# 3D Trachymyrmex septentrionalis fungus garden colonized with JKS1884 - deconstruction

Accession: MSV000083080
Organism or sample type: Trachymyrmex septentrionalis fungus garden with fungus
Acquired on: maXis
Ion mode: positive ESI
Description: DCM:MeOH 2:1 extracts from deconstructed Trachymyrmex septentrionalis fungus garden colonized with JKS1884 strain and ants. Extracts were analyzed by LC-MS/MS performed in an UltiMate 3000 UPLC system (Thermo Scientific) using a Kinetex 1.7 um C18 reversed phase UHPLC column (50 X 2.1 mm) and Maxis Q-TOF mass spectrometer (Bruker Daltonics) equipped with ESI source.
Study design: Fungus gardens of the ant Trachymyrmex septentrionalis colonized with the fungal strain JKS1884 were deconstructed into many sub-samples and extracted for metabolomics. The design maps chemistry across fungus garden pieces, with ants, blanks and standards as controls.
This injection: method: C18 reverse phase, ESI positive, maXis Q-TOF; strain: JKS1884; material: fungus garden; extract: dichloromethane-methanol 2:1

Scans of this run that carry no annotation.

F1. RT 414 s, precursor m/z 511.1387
(109.1019,2)
(175.1233,2)
(177.1221,2)
(187.1442,2)
(195.1016,2)
(198.1089,2)
(214.1101,2)
(256.2977,2)
(283.2531,2)
(284.3360,8)
(379.2437,2)
(396.0721,2)
(406.0987,2)
(408.0535,3)
(423.0339,6)
(423.0833,100)
(424.0876,20)
(425.0915,9)
(426.0979,2)
(447.3358,2)
(465.1043,2)
(467.1128,86)
(467.3315,2)
(468.1143,26)
(469.1192,7)
(508.5823,12)
(509.5836,7)
(511.1370,15)

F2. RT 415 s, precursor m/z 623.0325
(125.9928,5)
(147.1191,6)
(173.1347,5)
(184.0767,6)
(247.9359,5)
(284.3338,10)
(289.9446,10)
(290.9259,10)
(331.9542,10)
(333.9480,8)
(351.9627,9)
(352.9531,6)
(353.9554,4)
(373.9697,9)
(391.9640,4)
(393.9702,21)
(413.9765,20)
(415.9733,15)
(455.9867,20)
(457.9842,9)
(475.9932,22)
(476.9886,5)
(477.9890,44)
(540.0064,98)
(541.0073,15)
(558.0167,31)
(559.0255,4)
(623.0315,100)

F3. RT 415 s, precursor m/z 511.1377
(139.1152,3)
(157.1007,3)
(161.0973,4)
(175.0781,3)
(201.1216,4)
(227.1790,3)
(233.0667,4)
(241.0901,4)
(283.2657,3)
(284.3303,4)
(285.3424,5)
(393.0845,4)
(422.0789,9)
(423.0878,94)
(423.4968,3)
(424.0950,27)
(425.1024,5)
(437.0737,4)
(449.1001,4)
(465.0926,4)
(467.1118,100)
(468.0543,4)
(468.1159,31)
(469.1146,6)
(507.1668,3)
(508.5813,23)
(509.5848,19)
(511.1363,6)

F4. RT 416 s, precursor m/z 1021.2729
(109.1035,3)
(136.0712,3)
(137.0907,3)
(145.1013,3)
(146.9732,2)
(149.0967,3)
(198.9868,3)
(204.0658,3)
(323.1607,3)
(351.1722,4)
(403.2136,3)
(411.3091,4)
(449.2561,3)
(466.1132,2)
(467.1083,26)
(468.1161,17)
(509.0313,3)
(509.1283,12)
(510.1263,6)
(511.1367,100)
(512.1411,23)
(513.1432,8)
(514.1384,3)
(529.1516,3)
(628.3420,3)
(677.4423,3)
(695.4127,3)
(1019.6057,3)

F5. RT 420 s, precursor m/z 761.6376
(133.0998,1)
(178.1198,2)
(184.0719,7)
(192.1356,2)
(207.1644,1)
(220.1659,1)
(221.1751,8)
(232.1647,1)
(233.1731,1)
(236.1594,2)
(250.1773,7)
(251.1843,2)
(261.1709,2)
(262.1770,100)
(263.1794,17)
(276.1910,1)
(374.3032,7)
(375.3046,3)
(392.3124,57)
(393.3155,12)
(394.3224,1)
(395.3145,1)

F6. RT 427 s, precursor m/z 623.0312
(245.9384,4)
(289.9430,9)
(290.9276,5)
(291.9387,5)
(292.9239,4)
(331.9514,15)
(351.9544,7)
(353.9509,6)
(373.9637,4)
(391.9817,4)
(393.9736,22)
(413.9781,17)
(415.9755,10)
(455.9828,18)
(457.9868,9)
(475.9994,18)
(476.9870,4)
(477.9873,44)
(478.9883,7)
(540.0056,98)
(541.0082,16)
(558.0174,38)
(559.0142,4)
(623.0324,100)

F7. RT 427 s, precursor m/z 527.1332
(383.0984,1)
(396.0964,3)
(397.1036,2)
(411.0407,1)
(411.0847,17)
(412.0912,4)
(413.0958,4)
(423.0872,4)
(424.0883,2)
(425.0605,3)
(437.1025,2)
(439.0814,21)
(440.0856,11)
(441.0941,7)
(442.0967,2)
(455.1064,3)
(456.1076,1)
(457.1259,5)
(465.0927,3)
(466.1123,1)
(468.0837,4)
(481.0972,1)
(483.1061,100)
(484.1099,30)
(485.1143,13)
(486.1196,2)
(512.1050,1)
(527.1308,26)

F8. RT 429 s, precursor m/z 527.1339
(105.1149,2)
(123.0487,2)
(157.1025,3)
(383.0659,2)
(395.0864,2)
(396.0997,5)
(411.0865,14)
(412.0923,5)
(413.0882,4)
(423.0794,4)
(424.0881,3)
(425.0584,2)
(425.0915,2)
(427.0936,2)
(437.1024,4)
(439.0847,29)
(440.0898,13)
(441.0934,12)
(454.0519,2)
(455.1080,6)
(457.1297,6)
(465.0915,2)
(467.1039,4)
(483.1050,100)
(484.1081,30)
(485.1129,11)
(524.5660,2)
(527.1325,30)

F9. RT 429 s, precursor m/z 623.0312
(204.9746,6)
(269.9354,4)
(289.9420,8)
(291.9370,6)
(309.9503,4)
(311.9438,4)
(329.9552,4)
(331.9520,10)
(351.9566,11)
(353.9567,10)
(371.9662,5)
(373.9611,4)
(391.9751,4)
(393.9714,21)
(395.9626,5)
(413.9784,17)
(415.9718,19)
(416.9604,4)
(455.9890,18)
(457.9821,10)
(475.9933,18)
(477.9884,34)
(478.9925,4)
(540.0051,93)
(541.0101,14)
(558.0180,33)
(559.0224,6)
(623.0331,100)

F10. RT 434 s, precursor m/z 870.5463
(146.9824,20)
(184.0754,100)
(245.0154,11)
(304.0872,14)
(388.1900,12)
(405.2211,18)
(417.2564,13)
(457.2533,10)
(469.2602,10)
(539.3284,18)
(557.3472,29)
(558.3541,16)
(559.3557,10)
(569.2559,18)
(593.2527,24)
(652.3251,31)
(653.3245,11)
(663.3359,14)
(681.3371,21)
(682.3441,14)
(683.3547,11)
(723.3831,23)
(724.3809,13)
(740.4177,11)
(742.4273,11)
(782.4626,31)
(783.4703,15)
(870.5441,42)

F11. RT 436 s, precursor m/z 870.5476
(146.9807,15)
(184.0722,100)
(185.0748,10)
(245.0196,23)
(304.0931,26)
(375.2531,14)
(388.1892,15)
(405.2232,91)
(406.2318,24)
(417.2604,20)
(528.2292,11)
(529.2126,45)
(539.3325,17)
(541.2538,21)
(542.2645,14)
(557.3461,42)
(558.3481,13)
(559.3579,13)
(588.2904,18)
(610.3535,10)
(669.4308,26)
(681.3298,22)
(683.3551,11)
(740.4185,21)
(741.4142,10)
(782.4622,16)
(783.4629,11)
(870.5452,39)

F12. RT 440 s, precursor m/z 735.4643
(184.0737,43)
(207.1015,31)
(223.1304,24)
(247.1283,22)
(303.1558,21)
(333.2024,27)
(335.2177,43)
(349.1629,27)
(391.2454,35)
(445.2579,23)
(446.2621,31)
(447.2381,62)
(448.2379,24)
(461.2511,22)
(463.2636,75)
(475.2682,36)
(487.2653,100)
(488.2693,25)
(501.2787,41)
(557.3418,21)
(575.3535,31)
(576.3594,21)
(577.3718,41)
(589.3669,25)
(613.3763,39)
(647.3757,84)
(648.3835,40)
(735.4638,27)

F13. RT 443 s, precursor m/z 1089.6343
(171.1172,20)
(277.1413,19)
(307.1505,15)
(351.2088,15)
(405.2236,16)
(417.2213,20)
(443.2426,19)
(501.2718,16)
(543.3215,19)
(587.3402,19)
(589.3383,16)
(613.3396,17)
(627.3484,27)
(631.3483,15)
(641.3680,15)
(661.4111,18)
(666.6400,44)
(667.6360,18)
(713.4204,19)
(739.4283,24)
(755.4206,15)
(787.4711,19)
(813.4681,21)
(931.5374,20)
(971.5746,22)
(1043.5916,22)
(1087.6110,17)
(1089.6338,100)

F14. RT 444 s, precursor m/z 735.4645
(207.0995,28)
(211.0586,43)
(223.1318,35)
(263.1233,46)
(323.1447,28)
(333.2040,27)
(335.1448,28)
(335.2209,26)
(405.2567,27)
(407.2392,52)
(423.2343,83)
(435.2318,45)
(447.2347,100)
(449.2495,32)
(451.3131,61)
(452.3185,39)
(461.2509,44)
(463.2630,30)
(487.2652,82)
(501.2767,40)
(557.3456,39)
(573.3626,27)
(575.3574,92)
(577.3687,26)
(589.3663,31)
(607.3441,37)
(647.3770,45)
(735.4605,34)

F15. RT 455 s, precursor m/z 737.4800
(184.0730,56)
(207.0988,38)
(211.0574,34)
(223.1307,34)
(253.1037,25)
(263.1262,68)
(277.1431,19)
(295.1471,35)
(322.1371,30)
(335.1462,37)
(349.1574,32)
(389.2261,25)
(405.2214,40)
(407.2379,38)
(423.2310,59)
(445.2531,20)
(447.2346,100)
(461.2502,51)
(519.2538,23)
(559.3632,35)
(573.3389,72)
(574.3433,20)
(575.3899,20)
(577.3696,76)
(591.3855,28)
(607.3420,69)
(608.3384,24)
(737.4865,70)

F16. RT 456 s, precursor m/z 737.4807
(184.0742,21)
(207.0999,18)
(263.1250,14)
(279.1192,7)
(322.1380,7)
(323.1471,8)
(335.1456,12)
(377.1918,9)
(407.2366,6)
(435.2362,11)
(445.2545,24)
(446.2646,8)
(447.2346,100)
(448.2350,22)
(461.2488,36)
(462.2542,9)
(519.2512,6)
(559.3645,10)
(573.3396,30)
(574.3553,7)
(575.3747,9)
(577.3732,25)
(578.3748,9)
(589.3281,7)
(591.3812,7)
(607.3461,30)
(608.3509,9)
(737.4843,25)

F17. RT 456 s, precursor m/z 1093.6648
(147.1162,8)
(319.1492,6)
(331.1856,6)
(333.2054,9)
(477.2408,6)
(543.3289,8)
(545.3026,6)
(555.3179,6)
(589.3391,8)
(599.3536,6)
(603.3385,7)
(615.3474,7)
(671.3848,7)
(683.4418,6)
(697.4351,6)
(715.4339,6)
(771.4658,6)
(844.5587,7)
(919.5384,6)
(933.5549,13)
(934.5723,6)
(947.5693,6)
(1005.5799,8)
(1006.5737,6)
(1059.6538,9)
(1090.6467,6)
(1091.6499,18)
(1093.6659,100)

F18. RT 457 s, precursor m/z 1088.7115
(109.1032,89)
(119.0887,81)
(121.0992,36)
(125.0983,43)
(131.0874,36)
(133.1024,38)
(135.1158,36)
(147.1174,69)
(149.0959,43)
(149.1336,55)
(155.1066,45)
(159.1161,41)
(161.0954,42)
(161.1322,41)
(163.1125,47)
(175.1125,77)
(177.1285,39)
(189.1206,37)
(193.1223,53)
(227.1275,44)
(257.1924,37)
(259.2048,96)
(275.2010,84)
(276.2075,38)
(277.2162,82)
(666.6400,100)
(667.6370,43)
(1088.7153,59)

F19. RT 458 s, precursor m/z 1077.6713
(175.1094,9)
(227.1294,9)
(275.2020,16)
(276.2011,11)
(333.1961,9)
(431.2406,9)
(435.2368,9)
(489.2714,9)
(503.2465,9)
(571.3304,10)
(599.3491,11)
(601.3658,10)
(615.3538,10)
(627.3533,11)
(645.3626,11)
(659.3666,10)
(713.4549,11)
(741.4514,9)
(753.4654,10)
(785.4856,11)
(829.4819,9)
(853.5425,9)
(917.5666,21)
(918.5661,16)
(932.5690,10)
(989.5848,18)
(1075.6565,18)
(1077.6693,100)

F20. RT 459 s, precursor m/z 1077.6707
(221.1145,6)
(275.1954,6)
(277.2135,9)
(333.2031,12)
(391.2532,7)
(461.2508,8)
(571.3522,11)
(617.3626,7)
(633.3575,7)
(715.4545,7)
(717.4668,6)
(737.4410,9)
(739.4425,11)
(755.4612,8)
(757.4416,13)
(825.4630,6)
(827.5020,7)
(865.5579,8)
(917.5722,20)
(918.5660,10)
(919.5765,8)
(931.5629,11)
(932.5729,7)
(989.5884,8)
(990.5842,9)
(1043.6700,15)
(1075.6534,23)
(1077.6721,100)

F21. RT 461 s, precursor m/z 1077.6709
(333.2042,4)
(587.3585,4)
(589.3340,5)
(603.3448,5)
(627.3533,4)
(645.3646,4)
(659.3774,4)
(715.4467,5)
(739.4450,4)
(755.4585,4)
(757.4534,6)
(771.4665,6)
(899.5453,4)
(915.5580,4)
(916.5732,4)
(917.5596,16)
(918.5649,8)
(919.5659,5)
(931.5798,7)
(932.5788,4)
(933.5599,6)
(989.5842,8)
(990.5826,5)
(1043.6708,5)
(1073.6398,4)
(1074.6434,5)
(1075.6544,13)
(1077.6707,100)

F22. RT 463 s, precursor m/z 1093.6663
(173.1157,14)
(333.2018,14)
(449.2413,13)
(461.2474,15)
(577.3363,13)
(589.3307,13)
(601.3336,15)
(603.3549,14)
(615.3515,18)
(616.3524,13)
(617.3525,13)
(627.3574,16)
(633.3589,14)
(715.4277,13)
(727.4104,15)
(741.4523,17)
(771.4685,13)
(773.4305,15)
(919.5461,14)
(921.5473,15)
(933.5511,31)
(934.5595,17)
(960.5764,13)
(1003.5546,13)
(1089.6338,26)
(1090.6416,22)
(1091.6536,75)
(1093.6686,100)

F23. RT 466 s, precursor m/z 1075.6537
(227.1251,10)
(259.1662,18)
(275.1986,18)
(277.2133,11)
(305.1390,11)
(349.2008,10)
(389.2280,10)
(443.2545,12)
(462.2505,12)
(557.3044,11)
(587.3572,13)
(613.3409,11)
(615.3441,12)
(617.3693,11)
(627.3496,10)
(659.3705,12)
(713.3956,11)
(739.4249,10)
(755.4526,14)
(769.4589,10)
(783.4626,10)
(915.5436,31)
(916.5444,18)
(987.5679,10)
(989.5889,12)
(1041.6476,12)
(1073.6344,27)
(1075.6543,100)

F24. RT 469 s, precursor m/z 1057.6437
(109.1009,29)
(119.0851,24)
(259.2042,23)
(277.2180,32)
(389.2292,25)
(429.2243,23)
(515.3192,24)
(557.3457,25)
(573.3386,32)
(589.3297,51)
(601.3284,25)
(629.3650,26)
(641.3689,28)
(655.3928,32)
(683.4096,23)
(723.4365,39)
(741.4579,56)
(742.4489,35)
(753.4457,26)
(795.4892,27)
(811.4626,37)
(853.5157,24)
(899.5472,50)
(900.5549,40)
(901.5645,28)
(969.5555,22)
(1012.6104,26)
(1057.6396,100)

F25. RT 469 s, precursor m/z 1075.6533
(95.0864,20)
(109.1019,22)
(135.1169,26)
(137.0989,20)
(147.1175,36)
(163.1093,25)
(175.1454,21)
(223.1310,22)
(275.1946,23)
(277.2159,29)
(293.2061,28)
(353.2262,20)
(389.2302,20)
(587.3561,21)
(601.3318,30)
(627.3548,25)
(629.3520,21)
(643.3403,26)
(645.3513,20)
(659.3798,24)
(715.4285,22)
(731.4362,20)
(755.4440,23)
(783.4666,21)
(903.5430,29)
(915.5619,29)
(1073.6392,45)
(1075.6559,100)

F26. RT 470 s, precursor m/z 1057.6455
(107.0863,34)
(109.1028,44)
(133.0998,30)
(163.1143,32)
(189.1257,31)
(241.1487,36)
(273.1819,33)
(275.1998,55)
(333.2025,50)
(405.2205,34)
(515.3379,32)
(587.3389,30)
(589.3410,38)
(613.3328,42)
(613.3672,33)
(629.3685,37)
(723.4377,36)
(735.4093,32)
(741.4601,50)
(742.4481,36)
(753.4543,62)
(835.5029,32)
(865.5436,37)
(899.5515,50)
(900.5614,33)
(971.5901,42)
(1023.6312,36)
(1057.6453,100)

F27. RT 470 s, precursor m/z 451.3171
(95.0894,12)
(107.0915,6)
(109.0999,5)
(121.0722,4)
(121.0971,4)
(135.1193,5)
(151.1150,6)
(152.0434,4)
(173.1389,6)
(184.0716,7)
(185.1319,5)
(200.2358,5)
(205.1251,4)
(209.1914,9)
(217.1548,5)
(227.1659,4)
(235.2101,5)
(269.1573,5)
(277.2067,4)
(279.1389,4)
(284.3236,6)
(285.3392,6)
(288.2535,5)
(324.3637,4)
(326.3717,5)
(359.1189,4)
(449.2950,5)
(451.3188,100)

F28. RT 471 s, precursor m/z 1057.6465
(107.0872,23)
(109.1037,25)
(135.1163,22)
(137.0955,25)
(147.1178,37)
(161.1317,24)
(259.2052,32)
(275.1991,42)
(347.1839,23)
(557.3363,25)
(573.3479,23)
(587.3511,28)
(589.3307,22)
(601.3423,24)
(629.3654,39)
(643.3866,24)
(683.4113,31)
(699.4410,22)
(713.4169,26)
(717.4440,23)
(739.4344,22)
(741.4445,25)
(811.5028,21)
(853.5044,25)
(899.5549,44)
(900.5620,21)
(901.5522,31)
(1057.6555,100)

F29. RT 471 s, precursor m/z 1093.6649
(333.2016,20)
(405.2257,17)
(417.2196,18)
(477.2448,16)
(531.3328,15)
(577.3269,19)
(589.3347,30)
(599.3380,17)
(602.3365,16)
(615.3515,28)
(627.3484,15)
(629.3688,20)
(641.3714,18)
(673.3483,19)
(685.4130,17)
(703.4382,15)
(715.4471,18)
(727.4337,22)
(739.4311,20)
(743.4753,17)
(761.4641,16)
(813.4614,16)
(921.5510,17)
(933.5590,48)
(934.5626,19)
(1005.5701,16)
(1091.6464,73)
(1093.6750,100)

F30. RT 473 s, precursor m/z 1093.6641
(207.0981,17)
(333.1981,15)
(349.1989,16)
(389.2233,17)
(431.2369,16)
(503.2648,14)
(577.3294,15)
(589.3338,25)
(599.3585,17)
(601.3383,23)
(603.3452,17)
(613.3320,17)
(615.3452,17)
(627.3410,17)
(629.3596,16)
(641.3695,16)
(643.3737,14)
(727.4343,16)
(739.4356,16)
(761.4382,18)
(773.4468,18)
(801.4821,18)
(902.5668,15)
(921.5539,22)
(933.5544,62)
(934.5521,21)
(1091.6504,63)
(1093.6694,100)

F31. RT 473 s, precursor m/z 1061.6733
(335.2111,9)
(557.3430,8)
(603.3475,9)
(643.3774,9)
(713.4445,8)
(727.4396,8)
(729.4490,8)
(739.4713,10)
(741.4578,18)
(742.4628,9)
(755.4677,20)
(756.4706,10)
(757.4579,8)
(771.4538,10)
(865.5552,8)
(867.5485,11)
(883.5761,8)
(899.5782,10)
(901.5594,33)
(902.5599,20)
(903.5722,8)
(915.5809,10)
(973.5778,11)
(1027.6672,10)
(1057.6395,9)
(1058.6453,18)
(1059.6614,24)
(1061.6754,100)

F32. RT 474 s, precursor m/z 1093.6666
(333.2000,34)
(403.2365,15)
(417.2224,16)
(429.2228,22)
(571.3329,15)
(575.3385,17)
(577.3318,17)
(589.3322,22)
(599.3544,21)
(601.3315,15)
(603.3499,25)
(613.3304,33)
(627.3517,19)
(629.3764,17)
(641.3791,16)
(655.3718,16)
(683.4396,15)
(741.4504,15)
(743.4615,26)
(753.4622,15)
(773.4484,22)
(775.4544,16)
(787.4526,27)
(889.5581,15)
(933.5539,45)
(934.5704,22)
(1091.6506,67)
(1093.6632,100)

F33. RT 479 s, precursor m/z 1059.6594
(333.2041,12)
(335.2197,21)
(405.2245,15)
(431.2435,14)
(461.2493,16)
(573.3354,16)
(589.3383,17)
(599.3541,12)
(613.3431,17)
(629.3644,18)
(643.3826,14)
(667.3759,13)
(669.3851,12)
(683.4452,15)
(699.4451,17)
(723.4373,15)
(725.4453,14)
(741.4517,20)
(742.4520,12)
(743.4694,20)
(755.4674,21)
(813.4714,29)
(814.4836,19)
(901.5657,43)
(902.5651,23)
(971.5633,19)
(972.5637,14)
(1059.6608,100)

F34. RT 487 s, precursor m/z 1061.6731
(275.1986,13)
(277.2164,17)
(333.2058,11)
(335.2158,16)
(445.2593,11)
(587.3552,11)
(603.3527,10)
(615.3500,11)
(629.3641,12)
(629.4367,12)
(641.3675,15)
(715.4274,12)
(729.4550,11)
(741.4597,15)
(743.4751,11)
(755.4697,14)
(759.4675,11)
(769.4749,11)
(771.4550,12)
(843.5582,15)
(889.5649,12)
(901.5659,20)
(973.5842,66)
(974.5872,36)
(975.5983,11)
(1027.6693,14)
(1059.6589,37)
(1061.6757,100)

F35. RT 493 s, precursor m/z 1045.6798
(333.2045,8)
(335.2204,7)
(571.3591,7)
(643.3857,6)
(699.4386,7)
(739.4724,7)
(741.4637,9)
(755.4730,10)
(756.4714,7)
(771.4715,6)
(773.4832,7)
(785.4823,7)
(797.4797,15)
(798.4865,6)
(811.4910,8)
(813.4806,8)
(867.5670,9)
(883.5731,8)
(885.5709,17)
(886.5781,9)
(887.5779,6)
(899.5840,9)
(901.5629,6)
(957.5930,50)
(958.5933,30)
(959.6000,10)
(1043.6675,15)
(1045.6804,100)

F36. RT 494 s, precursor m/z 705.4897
(184.0736,10)
(207.0993,20)
(223.1308,9)
(263.1259,22)
(317.2056,9)
(319.2213,8)
(322.1417,9)
(335.1452,8)
(335.2185,21)
(391.2090,8)
(391.2456,11)
(423.2331,20)
(435.2325,16)
(461.2483,7)
(463.2644,44)
(464.2644,7)
(475.2662,12)
(487.2658,100)
(488.2700,27)
(504.3778,8)
(557.3425,22)
(558.3450,11)
(575.3547,58)
(576.3567,18)
(577.3687,9)
(599.3885,13)
(617.4008,51)
(618.4046,21)

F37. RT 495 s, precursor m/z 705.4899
(184.0725,30)
(207.0996,45)
(211.0566,14)
(223.1316,23)
(263.1241,37)
(295.1494,12)
(317.2075,15)
(319.2241,18)
(335.1455,24)
(335.2195,18)
(391.2454,19)
(405.2253,16)
(406.2423,12)
(423.2333,56)
(424.2433,12)
(435.2376,46)
(461.2460,14)
(463.2694,48)
(487.2651,100)
(488.2631,31)
(504.3737,18)
(557.3447,55)
(558.3447,16)
(575.3546,95)
(576.3555,23)
(577.3676,30)
(617.4048,55)
(618.4062,16)

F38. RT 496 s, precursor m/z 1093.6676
(109.1015,17)
(121.1024,17)
(240.0576,17)
(353.1577,17)
(365.2288,18)
(389.2278,17)
(393.2193,17)
(405.2227,26)
(417.2218,20)
(447.2373,16)
(461.2440,16)
(477.2466,25)
(503.2678,16)
(577.3320,27)
(587.3503,17)
(589.3383,17)
(603.3638,19)
(615.3585,41)
(629.3643,17)
(631.3673,18)
(687.3783,16)
(749.4506,21)
(761.4284,20)
(921.5610,24)
(922.5643,19)
(933.5563,19)
(1091.6615,19)
(1093.6665,100)

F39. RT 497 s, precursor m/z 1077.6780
(335.2187,21)
(389.2291,22)
(405.2202,23)
(417.2285,22)
(419.2459,27)
(421.2571,21)
(505.2732,23)
(545.3253,21)
(561.3298,29)
(564.6431,31)
(577.3376,25)
(587.3552,27)
(589.3298,26)
(601.3302,35)
(603.3463,24)
(617.3586,36)
(633.3663,24)
(645.3646,21)
(671.3741,23)
(681.4255,21)
(745.4517,35)
(747.4623,22)
(771.4617,27)
(817.4741,22)
(905.5611,52)
(906.5687,27)
(1075.6891,71)
(1077.6793,100)

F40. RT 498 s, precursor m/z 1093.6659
(249.1089,22)
(281.1381,15)
(405.2228,21)
(406.2254,13)
(417.2218,18)
(431.2413,15)
(465.2458,16)
(475.2674,15)
(477.2500,13)
(559.3261,14)
(561.3358,17)
(577.3361,22)
(589.3347,19)
(601.3361,15)
(603.3522,17)
(615.3484,27)
(616.3457,13)
(617.3602,13)
(631.3462,14)
(649.3563,14)
(661.3571,19)
(675.3730,16)
(703.4402,13)
(761.4442,13)
(805.4847,13)
(921.5509,34)
(922.5579,27)
(1093.6631,100)

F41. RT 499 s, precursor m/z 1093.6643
(253.0657,16)
(377.2293,17)
(393.2207,13)
(405.2231,20)
(431.2390,14)
(477.2462,16)
(559.3253,20)
(561.3364,18)
(577.3288,41)
(589.3371,18)
(591.3514,16)
(603.3471,17)
(615.3511,20)
(617.3614,18)
(631.3474,14)
(633.3559,20)
(643.3511,17)
(645.3564,19)
(649.3563,13)
(659.3748,21)
(661.3531,22)
(703.4374,14)
(749.4485,17)
(787.4606,18)
(805.4656,20)
(921.5527,54)
(922.5515,27)
(1093.6633,100)

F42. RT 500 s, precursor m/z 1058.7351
(95.0875,47)
(109.1008,70)
(121.1015,51)
(133.1019,63)
(137.0968,50)
(139.1123,50)
(145.1026,61)
(147.1173,71)
(149.1326,49)
(151.1115,96)
(155.1060,50)
(161.1324,50)
(163.1099,60)
(173.1175,58)
(175.1485,63)
(177.1241,56)
(227.1295,56)
(229.1441,54)
(241.1439,46)
(257.1931,54)
(259.2065,68)
(263.2375,52)
(275.2000,100)
(277.2149,55)
(503.3590,52)
(729.4522,48)
(889.5671,50)
(1058.7286,71)

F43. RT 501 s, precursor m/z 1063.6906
(405.2249,5)
(461.2505,5)
(555.3304,5)
(573.3415,5)
(587.3544,7)
(589.3325,10)
(603.3515,8)
(613.3351,5)
(629.3594,5)
(715.4378,9)
(729.4606,6)
(743.4683,7)
(755.4688,5)
(757.4702,6)
(773.4603,5)
(869.5735,5)
(885.5774,5)
(901.5943,7)
(903.5826,25)
(904.5847,10)
(917.5973,11)
(918.6044,6)
(933.5557,11)
(934.5610,5)
(975.6027,6)
(1029.6824,5)
(1061.6792,11)
(1063.6917,100)

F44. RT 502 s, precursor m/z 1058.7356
(95.0854,49)
(107.0870,59)
(109.1028,100)
(111.0820,52)
(119.0866,48)
(121.1023,97)
(133.1032,53)
(135.1180,72)
(137.0969,50)
(139.1122,61)
(145.1018,55)
(147.1174,57)
(149.0976,54)
(149.1327,46)
(163.1122,46)
(227.1265,54)
(229.1440,50)
(241.1449,71)
(245.2264,45)
(259.2044,86)
(263.2354,79)
(275.2005,94)
(277.2151,82)
(395.2425,54)
(503.3700,69)
(889.5696,46)
(903.5821,72)
(1058.7299,67)

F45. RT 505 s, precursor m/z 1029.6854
(335.2160,17)
(505.2697,9)
(557.3414,10)
(683.4420,9)
(699.4359,9)
(701.4585,9)
(717.4528,17)
(727.4662,9)
(757.4811,15)
(781.4922,18)
(782.4934,11)
(783.4964,8)
(795.4954,10)
(851.5647,15)
(867.6044,17)
(868.5897,10)
(869.5826,25)
(870.5773,17)
(883.5812,11)
(907.5901,10)
(923.5900,9)
(941.5950,66)
(942.5995,38)
(943.6083,15)
(995.6749,12)
(1011.6846,10)
(1027.6682,13)
(1029.6875,100)

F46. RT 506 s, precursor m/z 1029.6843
(259.1696,16)
(335.2173,21)
(505.2783,11)
(571.3558,9)
(629.3533,10)
(685.4532,11)
(699.4500,10)
(699.4823,9)
(701.4620,18)
(717.4534,23)
(743.4724,10)
(755.4757,14)
(757.4850,11)
(758.4904,13)
(781.4861,15)
(795.5076,12)
(811.5654,9)
(851.5597,14)
(867.5793,8)
(869.5741,22)
(870.5800,14)
(883.5948,13)
(901.5581,11)
(941.5999,43)
(942.5992,32)
(995.6791,12)
(1026.6553,9)
(1029.6819,100)

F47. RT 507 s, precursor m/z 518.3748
(249.0664,7)
(305.1308,26)
(306.1313,5)
(361.1917,100)
(362.1961,17)
(363.1966,2)
(379.2022,1)
(417.2550,30)
(418.2551,8)
(419.2479,1)
(473.3142,6)
(474.3193,4)

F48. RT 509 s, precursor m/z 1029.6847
(335.2178,30)
(445.2496,20)
(557.3492,20)
(629.3662,33)
(669.3958,26)
(683.4465,18)
(701.4571,19)
(717.4600,17)
(729.4558,19)
(739.4797,20)
(740.4874,16)
(755.4780,17)
(757.4881,25)
(763.4756,16)
(769.4923,16)
(781.4904,53)
(782.4907,24)
(851.5648,22)
(852.5638,20)
(867.5587,15)
(869.5792,31)
(870.5814,16)
(939.5816,59)
(940.5897,24)
(941.6015,39)
(942.5988,27)
(1027.6710,74)
(1029.6873,100)

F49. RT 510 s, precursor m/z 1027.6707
(107.0883,21)
(109.1001,19)
(261.2207,22)
(557.3442,24)
(564.6475,23)
(565.6523,27)
(569.3475,19)
(571.3533,20)
(629.3697,39)
(641.3826,18)
(669.3928,21)
(683.4210,21)
(685.4595,20)
(699.4413,21)
(717.4659,23)
(741.4583,21)
(757.4726,24)
(781.4829,40)
(795.5063,19)
(857.5734,19)
(867.5682,24)
(869.5745,43)
(870.5851,30)
(905.5811,20)
(939.5861,55)
(940.5798,19)
(941.5858,46)
(1027.6702,100)

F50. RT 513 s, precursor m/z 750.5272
(109.1034,9)
(111.0820,4)
(133.1033,5)
(137.0974,8)
(151.1138,4)
(168.1756,4)
(180.1377,10)
(239.2383,15)
(245.2258,8)
(263.2317,5)
(266.1478,5)
(278.1186,8)
(282.2787,5)
(296.1278,5)
(306.2747,8)
(313.2734,21)
(334.1409,4)
(337.2775,5)
(352.1511,4)
(467.3719,29)
(468.3749,9)
(479.3741,10)
(575.5025,100)
(576.5029,39)
(577.5130,6)
(591.4958,10)
(592.5010,4)
(609.5159,4)

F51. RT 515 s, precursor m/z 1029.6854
(317.2075,23)
(333.2068,36)
(335.2145,34)
(517.3511,24)
(587.3521,33)
(597.3581,23)
(599.3510,23)
(629.3725,33)
(643.3758,26)
(669.3937,25)
(699.4449,26)
(701.4495,26)
(717.4561,32)
(739.4704,35)
(755.4716,29)
(757.4810,28)
(767.4675,26)
(781.4927,31)
(853.5018,50)
(871.5897,41)
(901.5602,25)
(939.5842,33)
(941.5983,94)
(942.5973,61)
(943.6069,31)
(997.6935,22)
(1027.6727,71)
(1029.6816,100)
